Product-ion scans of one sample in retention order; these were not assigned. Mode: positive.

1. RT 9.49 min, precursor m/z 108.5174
strong (>30%): 87.0037 97.0093
medium (5-30%): 57.9341 74.9420 90.9471 94.0306 96.0099 99.9476 104.0081 106.0146 106.0332
weak (<5%): 72.9363 86.0080 87.0934 89.9410 89.9513 92.9470 94.0125 99.0118 106.9660

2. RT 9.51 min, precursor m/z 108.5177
strong (>30%): 87.0042 97.0095 106.0163
medium (5-30%): 55.0405 56.9636 57.9353 72.9386 74.9967 79.9426 81.9380 86.9639 87.0886 88.0046 90.9484 96.0116 97.8900 98.0086 99.9481 101.1072 102.9621 106.1131 106.9642

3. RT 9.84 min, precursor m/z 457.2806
strong (>30%): 457.2754
medium (5-30%): 55.0184 91.0550 171.0119 223.1321 241.1119 273.2459 380.7632 424.7845
weak (<5%): 137.0084 153.0019 189.1660 216.0741 222.9863 243.1447 262.2468 310.1223 315.1518 343.2298 354.3887 420.9720 438.2394

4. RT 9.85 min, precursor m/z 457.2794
strong (>30%): 457.2781
medium (5-30%): 159.0825 235.0928 265.1146 285.2470 345.1313 413.4048
weak (<5%): 138.0291 170.9135 173.1311 197.0081 263.1829 272.9345 299.0216 313.1617 328.2444 355.2079 371.1628 397.1307 408.9855 422.1872 454.0702

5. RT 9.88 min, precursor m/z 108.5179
strong (>30%): 57.9338 87.0030 96.0087 97.0095 106.0150
medium (5-30%): 55.9342 72.9370 85.0061 86.0068 87.8814 87.9772 88.0041 89.9520 90.9426 91.9476 93.9529 95.0491 99.9492 101.9487 106.0343

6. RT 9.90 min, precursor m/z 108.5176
strong (>30%): 87.0037 97.0093 106.0149
medium (5-30%): 55.9162 55.9339 57.9346 72.9363 88.0031 90.9485 91.9639 96.0093 98.0134 99.9516 101.9486 106.9613
weak (<5%): 55.0422 93.0204 99.0148 104.0373

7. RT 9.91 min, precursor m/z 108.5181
strong (>30%): 84.0304 87.0033 96.0081 97.0098 106.0156
medium (5-30%): 53.9395 55.9341 57.9350 72.9384 75.9340 81.0423 90.9475 93.9551 94.9598 96.9235 97.9943 99.9481 100.0191 101.9480 106.9649

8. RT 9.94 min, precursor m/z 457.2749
strong (>30%): 81.0696 133.1032 133.9886 147.0852 163.0573 169.9930 171.0123 177.1007 181.9598 193.2032 226.0355 228.2048 231.8974 264.1824 285.2296 330.8088 362.1199 432.9729 433.8044 436.1951 437.1241 437.1584

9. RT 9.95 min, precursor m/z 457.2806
strong (>30%): 457.2860
medium (5-30%): 165.1243 217.0763 285.2392 332.1664 437.7302 452.8062
weak (<5%): 98.9639 109.0986 129.0526 135.0413 171.0110 176.1592 225.1615 235.0378 239.1770 253.9761 254.2546 275.0421 313.1744 341.0269 389.2273

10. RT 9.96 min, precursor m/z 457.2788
strong (>30%): 457.2773
medium (5-30%): 95.0873 156.0147 195.1380 207.0547 215.0987 313.1798 397.2893 399.0496
weak (<5%): 89.0626 91.0546 97.0634 125.0948 171.0120 191.0811 208.9660 272.0187 301.1458 336.1078 438.3816 439.0941 452.8804

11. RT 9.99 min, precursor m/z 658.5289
strong (>30%): 658.5300
weak (<5%): 97.0274 97.0672 138.9971 144.0096 144.1008 149.1325 175.1200 200.9670 294.2410 299.2289 402.2807 402.3086 420.2890 441.1270 457.2826 457.3606 457.3805 468.3741 594.3145 654.0590 654.9069

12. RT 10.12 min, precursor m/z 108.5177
strong (>30%): 72.9391 87.0040 96.0095 97.0093 106.0151
medium (5-30%): 54.9393 55.9183 57.9360 75.9322 81.0594 86.0058 87.9506 91.0549 92.9475 93.9546 97.0876 98.0019 98.0118 99.0121 99.9481 101.9476 104.0643

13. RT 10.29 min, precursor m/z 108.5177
strong (>30%): 87.0041 90.9474 96.0098 97.0096 106.0168
medium (5-30%): 57.9349 71.0920 74.9380 84.9452 86.0098 88.0056 88.0225 91.0556 93.9569 94.0118 94.0786 99.9473 102.9621

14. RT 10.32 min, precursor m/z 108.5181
strong (>30%): 87.0041 96.0089 97.0102 106.0158
medium (5-30%): 54.9368 56.9662 57.9337 72.9405 88.0223 90.9476 93.0574 99.9480

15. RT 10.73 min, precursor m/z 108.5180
strong (>30%): 87.0044 96.0105 97.0091 106.0166
medium (5-30%): 55.0417 55.9344 72.9325 72.9392 86.0054 86.9509 90.9488 91.0529 92.0485 93.0084 97.0212 97.9524 99.9471 101.1166 102.0212 105.0029 105.0129 106.9629

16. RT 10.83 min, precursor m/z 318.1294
strong (>30%): 249.1018
medium (5-30%): 93.0689 130.0767 133.1104 205.0868 206.0839 214.1123 215.0779 220.0798 220.0959 228.0951 242.0949 242.1150 250.1107 250.1182 260.1063 263.1001 264.1140 272.1060 272.1197 279.1135 288.1225

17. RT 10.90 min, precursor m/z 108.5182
strong (>30%): 87.0044 97.0077 97.0153 106.0149
medium (5-30%): 54.9360 55.9339 57.9356 84.9524 86.0070 87.9431 88.0101 88.9522 90.9472 96.0098 104.0160 104.9450 105.0148 107.0154

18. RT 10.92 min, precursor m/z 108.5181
strong (>30%): 87.0036 96.0710 97.0087 106.0154
medium (5-30%): 53.0013 57.9333 71.9384 71.9495 72.9349 86.0064 86.9475 89.9495 90.9459 91.0586 96.0106 98.0103 106.9612

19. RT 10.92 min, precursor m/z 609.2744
strong (>30%): 609.2739
medium (5-30%): 503.2772 505.1819 520.2439 531.2383 531.2578 531.2795 532.2378 532.2620 549.2570 550.1526 550.2593 551.2748 559.2323 559.2490 560.2399 577.2732 591.2401 591.2596 591.2833 592.2688 592.2853

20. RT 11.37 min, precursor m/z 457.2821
strong (>30%): 89.0589 95.0917 100.1125 101.0601 109.1001 123.0839 133.1028 135.1166 159.0553 175.0941 177.1659 180.8285 185.1181 189.0195 219.0339 241.1748 257.1242 265.1740 287.2485 313.1505 338.2801 339.0254

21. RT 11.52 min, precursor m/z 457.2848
strong (>30%): 457.2874
medium (5-30%): 137.1310 150.0107 161.0815 295.0962
weak (<5%): 81.0696 85.9653 89.0575 109.0304 109.0640 117.0882 147.0984 164.8325 178.1233 205.0649 211.1105 259.2320 275.0603 315.1395 323.0773 346.1100 441.4910

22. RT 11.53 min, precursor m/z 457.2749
strong (>30%): 457.2755
medium (5-30%): 98.9852 133.1035 173.0856 178.1262 191.0457 245.0215 303.2365 366.3871 412.2919 415.2587 438.4142
weak (<5%): 80.0626 89.0558 95.0489 133.0956 147.1139 178.1398 256.1575 287.1286 327.2313 388.4713

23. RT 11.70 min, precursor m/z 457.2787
strong (>30%): 457.2757
medium (5-30%): 313.1715 419.2610
weak (<5%): 69.0715 81.0680 105.0714 123.0350 134.1014 139.1123 155.9902 156.1360 175.1490 201.1624 203.0370 203.1071 236.1050 241.1992 247.2110 285.2247 285.2380 347.1195 395.9203

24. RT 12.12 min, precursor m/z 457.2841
strong (>30%): 457.2790
medium (5-30%): 390.7242 448.8728
weak (<5%): 67.0516 89.0610 93.0675 103.0769 119.0858 127.0734 130.0905 157.0804 158.0795 161.0568 186.1354 195.1358 204.1788 261.1475 313.1545 338.2707 369.2448 381.9402 455.7772

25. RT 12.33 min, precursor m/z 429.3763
strong (>30%): 165.0912
medium (5-30%): 149.0958 163.1115 164.0838 166.0930 177.0914 191.1071 205.1227 429.3766
weak (<5%): 57.0687 135.0815 136.0876 137.0951 219.1362

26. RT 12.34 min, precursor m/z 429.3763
strong (>30%): 165.0910
medium (5-30%): 163.1114 164.0837 166.0932 177.0918 191.1084 205.1210 429.3727
weak (<5%): 136.0883 137.0956 149.0954 219.1445

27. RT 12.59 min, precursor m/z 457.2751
strong (>30%): 87.0442 89.0632 100.8899 111.0404 120.0910 149.1563 163.1284 177.1105 247.0692 247.0871 265.1175 297.7703 310.0536 313.1569 353.2486 455.1525

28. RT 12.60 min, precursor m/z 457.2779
strong (>30%): 457.2810
weak (<5%): 89.0596 103.1310 145.1213 286.8960 306.1077 311.0131 313.1652 313.1782 335.1350 368.1712 369.2261 406.7556 442.6913 442.7182

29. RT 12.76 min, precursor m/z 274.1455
strong (>30%): 169.0910 180.0826 274.1442
medium (5-30%): 130.0723 156.0845 167.0749 168.0804 170.0983 181.0920 182.0937 183.0912 183.1054 184.0975 195.0952 197.1074 198.1205 259.1235
weak (<5%): 156.0700 167.8754 248.9564 258.1213 272.2549

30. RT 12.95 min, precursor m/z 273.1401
strong (>30%): 180.0809 181.0855
medium (5-30%): 105.0719 106.0636 106.0738 107.0695 128.0616 154.0642 166.0626 167.0755 167.0850 167.9909 168.0745 168.0830 169.0854 181.0715 182.0933 204.9977 258.1122 271.1104 271.1770 273.1390

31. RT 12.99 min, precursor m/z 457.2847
strong (>30%): 457.2798
weak (<5%): 97.0997 111.1173 251.0881 271.8542 313.1668 314.0921 371.9821 401.2534 454.4644

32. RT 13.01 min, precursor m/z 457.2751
strong (>30%): 457.2780
weak (<5%): 45.0356 159.1254 213.7956 237.8232 313.1525 313.1667 313.1825 314.1678 321.8623 411.9510 455.3482

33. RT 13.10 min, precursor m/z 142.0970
strong (>30%): 121.9655
medium (5-30%): 59.0595 62.9287 80.9390 86.0616 88.0772 98.9525 101.1085 103.9548 108.9612 122.0074 123.1181
weak (<5%): 60.0432 70.0665 84.0792 90.9478 99.0909 123.8829 125.9445 126.9701

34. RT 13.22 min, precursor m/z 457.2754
strong (>30%): 457.2785
weak (<5%): 86.9916 133.0826 313.1702 440.4742

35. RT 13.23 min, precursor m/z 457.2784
strong (>30%): 457.2783
medium (5-30%): 454.9100
weak (<5%): 57.0697 89.0577 130.1610 151.8061 156.0567 186.0895 313.1337 313.1540 313.1628 327.2428 348.9690 440.1918 440.2205 453.3235

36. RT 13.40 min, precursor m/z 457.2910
strong (>30%): 210.8676 274.7844 313.1653 317.8208 353.1546 455.2751

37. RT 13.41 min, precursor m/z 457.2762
strong (>30%): 457.2749
medium (5-30%): 313.1661 314.1815 333.8427 351.8367
weak (<5%): 44.9385 89.0579 183.0904 314.1510 353.0868 414.8935 454.2834

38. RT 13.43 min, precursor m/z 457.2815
strong (>30%): 457.2773
medium (5-30%): 313.1575
weak (<5%): 129.0205 156.0694 275.1384 388.3231 446.2456

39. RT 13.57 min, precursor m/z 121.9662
strong (>30%): 55.0531 94.0691 105.0440 106.0661 121.9635
medium (5-30%): 67.0517 69.0309 77.0389 79.0544 80.0640 95.0497 98.9488 100.9483 105.0680 107.0682

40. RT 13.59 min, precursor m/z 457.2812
strong (>30%): 457.2830
medium (5-30%): 313.1551 313.1742 387.9059
weak (<5%): 128.1073 145.0552 245.8376 369.2199 433.0595 451.9263

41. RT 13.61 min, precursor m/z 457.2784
strong (>30%): 457.2756
medium (5-30%): 313.1817 383.8749
weak (<5%): 89.0603 102.0983 111.0527 299.0733 313.1672 326.0838 372.8622 398.2386 399.6986 414.1941 455.2545

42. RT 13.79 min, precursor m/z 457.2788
strong (>30%): 457.2811
weak (<5%): 51.9374 273.1292 313.1588

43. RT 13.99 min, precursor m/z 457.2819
strong (>30%): 457.2828
medium (5-30%): 107.0919 158.8275 302.9466 360.9207
weak (<5%): 123.0882 134.1543 145.1203 165.1376 211.1926 248.7779 450.8405

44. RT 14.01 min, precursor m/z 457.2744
strong (>30%): 457.2812
medium (5-30%): 55.0533
weak (<5%): 297.6772

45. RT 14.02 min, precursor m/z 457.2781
strong (>30%): 457.2744
medium (5-30%): 189.0026 313.1717
weak (<5%): 125.1361 142.1075 315.7837 334.2548

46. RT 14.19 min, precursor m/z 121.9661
strong (>30%): 77.0126 83.0617 93.0687 100.9474 107.0490 108.0577 115.9614
medium (5-30%): 79.0534 89.0359 105.0672 121.9656

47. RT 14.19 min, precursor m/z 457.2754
strong (>30%): 185.1201 313.1651 314.1833 369.1679
medium (5-30%): 332.2316 423.7633

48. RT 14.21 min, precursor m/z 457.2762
strong (>30%): 457.2802
medium (5-30%): 348.8877
weak (<5%): 109.0993 135.1248 211.1298 215.1508 215.8965 252.2590 276.2123 285.7319 400.4360 454.8902

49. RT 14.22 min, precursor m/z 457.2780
strong (>30%): 457.2767
medium (5-30%): 313.1662
weak (<5%): 64.0026 147.1805 149.0098 173.8591 269.8700 304.2361 321.2261 333.2208 382.2154

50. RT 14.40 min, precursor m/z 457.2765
strong (>30%): 457.2745
weak (<5%): 102.1244 152.9262 239.7864 258.8895 261.2054 263.0689 349.1114 412.3597 454.6870

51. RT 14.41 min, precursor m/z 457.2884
strong (>30%): 120.0366 121.8686 177.0039 247.1030 297.1017 297.6903 313.1526 313.1711 455.3282

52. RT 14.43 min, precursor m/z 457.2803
strong (>30%): 457.2777
medium (5-30%): 196.1830
weak (<5%): 235.1151 237.2317 295.1889 315.2249 349.0251 378.6795

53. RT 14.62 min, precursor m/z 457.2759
strong (>30%): 457.2815
medium (5-30%): 125.0941 295.8187 407.9595
weak (<5%): 159.8380 282.0875 315.9164 356.9261 438.0738

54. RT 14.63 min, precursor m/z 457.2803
strong (>30%): 457.2764
medium (5-30%): 415.7701
weak (<5%): 121.1038 157.9195 238.2301 276.3468 282.1670 310.2084 314.1763 364.8349 382.7607 403.6815 409.4221

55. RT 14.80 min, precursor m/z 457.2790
strong (>30%): 457.2808
medium (5-30%): 338.1679
weak (<5%): 157.1904 453.2086

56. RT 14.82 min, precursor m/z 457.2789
strong (>30%): 457.2804
weak (<5%): 89.0906 131.0352 313.1626 341.2425 411.9702 414.7854 418.2712 418.3226 418.7722 420.8856 420.9854 423.9427 431.2124 432.1844 438.2629

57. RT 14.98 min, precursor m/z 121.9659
strong (>30%): 55.0372 62.9284 80.0506 92.0494 103.9545 105.0691 106.0657 107.0476 108.0574 109.8465
medium (5-30%): 67.0420 79.0530 95.0489 98.9511 100.9474 105.0433 116.9820 121.9674

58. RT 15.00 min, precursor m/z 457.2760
strong (>30%): 89.0582 101.0721 251.0417 313.1612
medium (5-30%): 191.8553 365.3269

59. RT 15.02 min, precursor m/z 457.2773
strong (>30%): 457.2805
weak (<5%): 53.9407 313.1601 315.7227 333.7400 444.8777

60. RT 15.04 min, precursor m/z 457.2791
strong (>30%): 457.2763 457.2811
medium (5-30%): 67.9512 313.1734 383.2020 421.7259 431.2122
weak (<5%): 146.9970 220.1116 239.9012 341.3134

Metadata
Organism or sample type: Dictyotales
Mass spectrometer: UHPLC-ESI-MS qTof
Preparation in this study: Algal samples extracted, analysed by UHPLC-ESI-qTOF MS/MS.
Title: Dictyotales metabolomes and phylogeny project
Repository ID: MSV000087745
